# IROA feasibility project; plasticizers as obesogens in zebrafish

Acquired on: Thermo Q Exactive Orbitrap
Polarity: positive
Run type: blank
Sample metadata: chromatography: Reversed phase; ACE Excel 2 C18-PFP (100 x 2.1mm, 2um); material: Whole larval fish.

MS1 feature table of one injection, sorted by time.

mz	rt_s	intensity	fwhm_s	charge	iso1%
341.193	533	3.8e4	2	-	-
113.017	534	5.3e4	112	-	-
245.137	534	1.3e5	2	1	16
171.565	534	6.0e4	2	-	-
295.114	534	3.8e4	3	-	-
227.129	534	6.5e4	3	-	-
221.121	534	4.2e4	2	-	-
220.116	535	3.3e5	2	2	18
227.632	535	1.1e5	2	-	-
223.622	535	7.7e4	2	-	-
240.133	535	6.9e4	2	-	-
216.133	535	3.9e4	2	-	-
228.635	535	3.8e4	2	-	-
102.008	535	7.4e4	2	-	-
345.152	535	6.5e4	3	1	16
297.130	535	4.3e4	2	-	-
179.063	535	2.1e5	3	1	11
110.522	535	1.4e5	142	-	-
90.550	535	8.9e4	2	-	-
182.190	535	6.7e4	3	-	-
70.514	535	5.1e4	13	-	-
83.517	536	7.6e4	7	-	-
89.507	536	2.1e5	3	-	-
269.135	536	7.8e4	3	1	17
123.040	536	6.3e4	140	-	-
294.190	536	4.1e4	3	-	-
341.157	536	1.5e5	3	1	19
234.133	536	1.3e5	2	1	11
287.088	536	5.7e4	3	-	-
248.148	536	3.7e4	3	-	-
266.160	536	6.7e4	3	-	-
293.135	536	5.7e4	10	-	-
262.165	536	4.8e4	3	-	-
201.096	536	4.1e4	2	-	-
167.085	537	6.2e4	2	-	-
363.236	537	4.3e4	3	-	-
253.177	537	1.2e5	2	1	16
102.063	537	6.3e4	3	-	-
103.037	537	6.2e4	34	-	-
177.164	537	6.1e4	2	-	-
